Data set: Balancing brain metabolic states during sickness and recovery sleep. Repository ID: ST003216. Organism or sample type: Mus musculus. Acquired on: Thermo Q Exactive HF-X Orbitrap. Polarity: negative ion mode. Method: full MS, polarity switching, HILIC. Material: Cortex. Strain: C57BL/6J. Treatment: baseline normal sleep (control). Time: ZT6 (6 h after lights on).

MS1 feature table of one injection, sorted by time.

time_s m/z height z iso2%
1084 93.0013 9.1e5 - -
1084 174.9519 8.5e5 - -
1084 374.8663 6.8e5 - -
1086 174.9610 1.0e6 - -
1086 174.9367 5.8e5 - -
1087 174.9523 9.0e5 - -
1088 216.9252 9.0e5 - -
1088 94.9929 5.6e5 - -
1089 115.0764 4.6e6 - -
1089 94.9903 2.1e6 - -
1090 157.1233 4.2e6 - -
1093 129.0920 2.4e6 - -
1094 138.0196 4.0e6 - -
1094 143.1076 3.3e6 - -
1094 96.9695 1.9e6 - -
1094 174.9521 1.1e6 - -
1094 350.9080 3.0e5 - -
1095 87.0451 3.4e6 - -
1095 73.0294 2.2e6 - -
1095 134.0471 1.2e6 - -
1095 94.9929 5.8e5 - -
1096 157.1232 4.3e6 - -
1096 878.8141 3.3e5 - -
1099 78.9588 2.8e6 - -
1101 128.0352 4.6e6 - -
1102 219.1753 3.3e6 - -
1103 121.0294 4.2e6 - -
1103 101.0607 4.0e6 - -
1103 174.9764 5.3e5 - -
1105 78.9590 3.0e6 - -
1105 84.0090 1.4e6 - -
1105 89.0244 1.2e6 - -
1105 174.9520 1.0e6 - -
1105 174.9749 8.0e5 - -
1106 216.9252 8.7e5 - -
1106 550.8302 6.6e5 - -
1107 143.1076 3.2e6 - -
1107 96.9696 1.8e6 - -
1107 174.9378 7.6e5 - -
1107 94.9929 6.9e5 - -
1108 93.0345 4.3e6 - -
1108 157.1232 4.3e6 - -
1108 138.0195 3.7e6 - -
1108 94.9903 2.3e6 - -
1110 101.0607 4.2e6 - -
1111 219.1753 3.1e6 - -
1111 93.0013 8.7e5 - -
1112 73.0294 2.2e6 - -
1112 171.1392 1.5e6 - -
1114 143.1076 3.2e6 - -
1115 128.0352 4.5e6 - -
1115 96.9695 2.0e6 - -
1115 176.9607 1.5e6 - -
1115 94.9929 6.2e5 - -
1116 78.9590 2.9e6 - -
1117 129.0920 2.5e6 - -
1117 84.0090 1.4e6 - -
1117 174.9619 7.4e5 - -
1120 115.0399 1.0e6 - -
1121 121.0294 4.3e6 - -
1121 156.9421 3.0e5 - -
1122 94.9929 8.1e5 - -
1123 157.1232 4.2e6 - -
1123 219.1753 2.9e6 - -
1123 129.0920 2.5e6 - -
1123 73.0294 2.5e6 - -
1123 174.9633 3.2e5 - -
1125 174.9381 7.1e5 - -
1126 93.0012 9.1e5 - -
1128 138.0195 3.9e6 - -
1128 174.9519 8.7e5 - -
1129 101.0607 4.4e6 - -
1129 143.1076 3.2e6 - -
1129 219.1752 3.0e6 - -
1129 84.0090 1.4e6 - -
1129 166.9935 1.2e6 - -
1129 83.0250 3.7e5 - -
1130 106.0409 4.1e5 - -
1131 109.0406 4.5e5 - -
1132 94.9919 1.9e6 - -
1132 174.9529 8.3e5 - -
1133 157.1232 4.1e6 - -
1133 96.9695 2.0e6 - -
1133 112.0515 1.5e6 - -
1133 216.9251 1.0e6 - -
1134 94.9902 2.0e6 - -
1134 234.9357 1.5e6 - -
1134 550.8427 6.4e5 - -
1134 174.9761 5.9e5 - -
1135 128.0352 4.5e6 - -
1135 121.0293 4.1e6 - -
1135 78.9590 2.8e6 - -
1137 87.0450 3.3e6 - -
1138 94.9805 4.6e6 - -
1138 143.1076 3.2e6 - -
1138 374.8785 1.8e6 1 -
1138 89.0243 1.2e6 - -
1138 94.9929 8.7e5 - -
1139 101.0607 4.2e6 - -
1139 129.0920 2.6e6 - -
1142 392.8768 1.6e6 - -
1143 84.0090 1.5e6 - -
1143 116.9284 1.3e6 - -
1143 134.0471 1.2e6 - -
1146 128.0352 4.7e6 - -
1146 94.9929 9.6e5 - -
1147 157.1232 4.3e6 - -
1147 93.0345 4.1e6 - -
1147 112.0515 1.6e6 - -
1147 182.9639 6.6e5 - -
1148 196.9385 2.9e6 - -
1148 96.9600 3.4e5 - -
1149 121.0294 4.3e6 - -
1149 101.0607 4.2e6 - -
1149 138.0195 3.9e6 - -
1149 87.0451 3.3e6 - -
1149 252.9339 1.5e6 - -
1149 330.9112 5.1e5 - -
1153 128.0352 4.3e6 - -
1153 219.1753 3.9e6 - -
1153 234.9233 3.3e6 - -
1153 116.9284 2.4e6 - -
1153 166.9935 1.5e6 - -
1153 171.1390 1.4e6 - -
1153 93.0012 8.3e5 - -
1153 394.8843 3.4e5 - -
1153 312.9006 3.2e5 1 -
1153 172.9703 2.8e5 - -
1154 414.8586 3.0e5 - -
1156 170.9968 4.4e5 - -
1156 339.1996 3.8e5 1 -
1156 297.1527 3.3e5 - -
1157 73.0294 2.3e6 - -
1157 265.1477 2.1e6 1 4
1157 325.1841 8.0e5 1 5
1157 311.1685 7.8e5 1 -
1157 182.9639 5.9e5 - -
1159 84.0090 1.3e6 - -
1160 121.0294 4.3e6 - -
1160 116.9284 3.6e6 - -
1160 143.1076 3.1e6 - -
1160 255.2328 2.5e6 - -
1160 96.9695 1.9e6 - -
1160 235.1212 3.1e5 - -
1162 205.1596 5.8e5 1 -
1164 138.0195 3.7e6 - -
1164 73.0295 2.1e6 - -
1164 248.9731 9.6e5 - -
1164 172.9577 7.7e5 - -
1165 116.9284 4.2e6 - -
1165 89.0243 1.1e6 - -
1165 105.9358 5.0e5 - -
1166 87.0451 3.3e6 - -
1166 194.9057 2.9e6 - -
1166 96.9695 2.0e6 - -
1166 93.0012 7.8e5 - -
1166 117.9285 5.0e5 - -
1169 115.0764 4.7e6 - -
1169 121.0294 4.1e6 - -
1169 143.1076 3.3e6 - -
1169 182.9640 6.8e5 - -
1170 93.0345 4.0e6 - -
1171 112.9855 6.2e5 - -
1171 195.9057 4.2e5 1 -
1172 116.9284 4.7e6 - -
1172 194.9057 2.8e6 - -
1172 272.8831 5.8e5 - -
1172 141.0111 4.3e5 - -
1173 93.0345 3.9e6 - -
1173 137.9404 4.7e5 - -
1174 94.9924 3.2e5 - -
1175 121.0293 3.9e6 - -
1177 194.9057 2.6e6 - -
1177 135.9449 1.4e6 - -
1178 101.0607 4.0e6 - -
1178 106.0409 8.9e5 - -
1178 78.9590 6.9e5 - -
1178 117.9285 5.3e5 1 -
1179 116.9284 4.5e6 - -
1179 143.1076 3.3e6 - -
1179 96.9695 2.2e6 - -
1179 174.0406 1.5e6 - -
1179 95.9800 4.4e5 - -
1180 101.0607 4.4e6 - -
1180 219.1752 3.5e6 - -
1180 87.0450 3.3e6 - -
1180 73.0294 2.3e6 - -
1180 351.3109 8.3e5 - -
1180 152.0352 5.0e5 - -
1181 112.0515 1.3e6 - -
1181 179.0560 6.4e5 - -
1185 121.0294 4.0e6 - -
1185 93.0345 4.0e6 - -
1186 96.9695 2.2e6 - -
1188 116.9284 3.8e6 - -
1188 135.9449 1.8e6 - -
1188 95.9800 5.0e5 - -
1189 101.0606 4.3e6 - -
1189 76.9700 3.9e5 - -
1190 233.8715 6.5e5 - -
1190 152.0351 4.6e5 - -
1193 255.2328 2.1e6 - -
1194 143.1076 3.3e6 - -
1194 135.9449 1.8e6 - -
1194 93.0012 7.7e5 - -
1194 137.9404 7.2e5 - -
1195 174.0406 2.2e6 - -
1195 112.0515 1.2e6 - -
1195 133.0141 3.0e5 - -
1197 121.0293 4.1e6 - -
1197 106.0409 1.5e6 - -
1197 83.0250 4.9e5 - -
1198 194.9057 1.8e6 - -
1200 101.0606 4.5e6 - -
1200 157.1232 4.5e6 - -
1200 121.0293 4.3e6 - -
1200 93.0344 4.1e6 - -
1200 93.0012 7.9e5 - -
1200 105.0556 5.3e5 - -
1201 116.9285 3.5e6 - -
1201 76.9700 3.8e5 - -
1203 96.9695 2.1e6 - -
1205 85.0294 4.7e5 - -
1206 174.0406 2.6e6 - -
1208 93.0345 3.7e6 - -
1209 143.1075 3.4e6 - -
1210 171.1389 1.5e6 - -
1211 112.0515 1.2e6 - -
1211 179.0559 6.1e5 - -
1212 255.2328 2.4e6 - -
1215 182.9639 7.8e5 - -
1216 121.0293 4.2e6 - -
1216 93.0345 4.0e6 - -
1216 138.0195 3.8e6 - -
1216 171.1389 1.5e6 - -
1217 143.1076 3.3e6 - -
1217 129.0919 2.6e6 - -
1218 135.9449 1.2e6 - -
1220 171.1389 1.5e6 - -
1226 87.0451 3.5e6 - -
1226 106.0409 1.3e6 - -
1227 255.2328 2.6e6 - -
1228 121.0294 4.3e6 - -
1228 87.0451 3.5e6 - -
1229 73.0294 2.5e6 - -
1236 121.0296 4.0e6 - -
1236 93.0346 3.7e6 - -
1236 116.9284 3.0e6 - -
1236 73.0295 2.5e6 - -
1238 157.1233 4.2e6 - -
1238 138.0196 3.7e6 - -
1238 143.1077 3.3e6 - -
1238 255.2329 2.8e6 - -
1238 129.0920 2.5e6 - -
1238 166.9935 1.6e6 - -
1238 182.9641 7.2e5 - -
1238 85.0295 5.5e5 1 -
1242 87.0451 3.4e6 - -
1242 166.9936 1.2e6 - -
1242 78.9590 4.1e5 - -
1244 101.0607 4.3e6 - -
1244 121.0295 4.1e6 - -
1244 93.0346 3.6e6 - -
1246 106.0410 2.7e6 1 1
1246 107.0363 2.4e6 - -
1246 132.0566 1.3e6 - -
1246 109.0406 1.2e6 - -
1246 163.0623 9.3e5 - -
1246 121.0518 8.4e5 - -
1246 148.0516 7.6e5 - -
1246 182.9640 6.9e5 - -
1246 145.0520 6.2e5 - -
1246 136.0515 6.1e5 - -
1246 122.0359 6.0e5 - -
1246 134.0359 5.6e5 - -
1246 133.0519 4.8e5 - -
1246 131.0362 4.1e5 - -
1246 118.0410 3.8e5 - -
1246 175.0624 3.8e5 - -
1246 150.0672 3.6e5 - -
1246 157.0520 3.4e5 - -
1246 147.0675 3.4e5 - -
1246 91.0301 3.4e5 - -
1246 120.0566 3.3e5 - -
1246 159.0676 3.1e5 - -
1246 149.0468 2.9e5 - -
1247 112.0515 1.2e6 - -
1248 101.0607 4.3e6 - -
1248 93.0345 4.2e6 - -
1248 138.0195 3.8e6 - -
1254 174.0406 2.9e6 - -
1254 151.0399 6.2e5 - -
1255 91.0220 4.6e6 - -
1255 93.0345 3.9e6 - -
1255 96.9695 2.0e6 - -
1256 101.0607 4.6e6 - -
1256 157.1232 4.4e6 - -
1256 143.1076 3.4e6 - -
1256 255.2329 3.1e6 - -
1256 129.0920 2.7e6 - -
1256 78.9590 5.1e5 - -
1256 83.0251 4.6e5 - -
1257 121.0294 4.2e6 - -
1257 182.9640 7.0e5 - -
1259 85.0294 7.3e5 - -
1261 87.0451 3.6e6 - -
1261 166.9935 1.2e6 - -
1265 96.9695 2.0e6 - -
1266 91.0221 4.5e6 - -
1267 128.0352 4.1e6 - -
1269 121.0294 4.2e6 - -
1269 87.0451 3.7e6 - -
1269 255.2329 3.1e6 - -
1269 174.0406 2.7e6 - -
1270 138.0196 3.7e6 - -
1270 143.1076 3.3e6 - -
1270 115.0399 9.6e5 - -
1271 101.0607 4.5e6 - -
1271 157.1232 4.4e6 - -
1271 93.0345 3.9e6 - -
1271 129.0920 2.7e6 - -
1271 166.9936 1.5e6 - -
1272 106.0409 2.7e6 - -
1272 73.0294 2.5e6 - -
1272 237.1243 2.2e6 - -
1272 84.0090 1.2e6 - -
1272 182.9640 7.2e5 - -
1272 107.0362 4.0e5 - -
1273 112.9855 8.6e5 - -
1275 93.0345 3.9e6 - -
1278 91.0300 4.3e5 - -
1278 132.0566 3.4e5 - -
1279 112.0515 1.1e6 - -
1279 85.0294 7.5e5 - -
1281 283.2641 2.1e6 - -
1281 96.9695 2.0e6 - -
1282 76.9700 3.1e5 - -
1286 93.0345 4.2e6 - -
1286 138.0195 3.8e6 - -
1286 143.1076 3.4e6 - -
1286 96.9695 1.9e6 - -
1286 151.0399 6.8e5 - -
1287 101.0607 4.6e6 - -
1288 126.0308 6.7e5 - -
1289 84.0090 1.3e6 - -
1292 106.0409 4.6e6 1 1
1292 107.0362 2.5e6 - -
1292 132.0565 1.7e6 - -
1292 109.0406 1.4e6 - -
1292 121.0518 1.2e6 - -
1292 163.0623 1.1e6 - -
1292 145.0518 8.6e5 - -
1292 148.0515 8.5e5 - -
1292 136.0514 7.0e5 - -
1292 133.0518 6.7e5 - -
1292 134.0358 6.5e5 - -
1292 122.0358 5.4e5 - -
1292 150.0671 4.9e5 - -
1292 82.0410 4.9e5 - -
1292 91.0300 4.9e5 - -
1292 175.0623 4.8e5 - -
1292 131.0361 4.8e5 - -
1292 177.0780 4.6e5 - -
1292 159.0675 4.4e5 - -
1292 120.0566 4.4e5 - -
1292 118.0409 4.2e5 - -
1292 147.0675 3.8e5 - -
1292 135.0674 3.8e5 - -
1292 130.0408 3.5e5 - -
1292 162.0671 3.3e5 - -
1292 105.0457 3.1e5 - -
1292 186.0784 3.0e5 - -
1293 96.9695 1.9e6 - -
1294 101.0607 4.3e6 - -
1294 87.0450 3.7e6 - -
1294 174.0406 2.9e6 - -
1295 143.1075 3.3e6 - -
1295 182.9640 7.8e5 - -
1300 96.9695 1.9e6 - -
1301 143.1076 3.3e6 - -
1302 138.0195 3.7e6 - -
1302 129.0920 2.6e6 - -
1302 112.9855 7.3e5 - -
1302 182.9640 7.1e5 - -
1303 93.0345 3.6e6 - -
1305 121.0294 4.1e6 - -
1305 87.0451 3.6e6 - -
1305 151.0399 6.5e5 - -
1308 101.0607 4.5e6 - -
1308 255.2329 3.2e6 - -
1308 93.0013 7.2e5 - -
1310 101.0607 4.3e6 - -
1310 105.0556 5.2e5 - -
1311 93.0345 4.1e6 - -
1311 106.0410 2.8e6 - -
1311 182.9640 7.0e5 - -
1311 91.0300 3.2e5 - -
1312 107.0362 9.9e5 - -
1312 109.0406 8.0e5 - -
1312 132.0566 4.2e5 - -
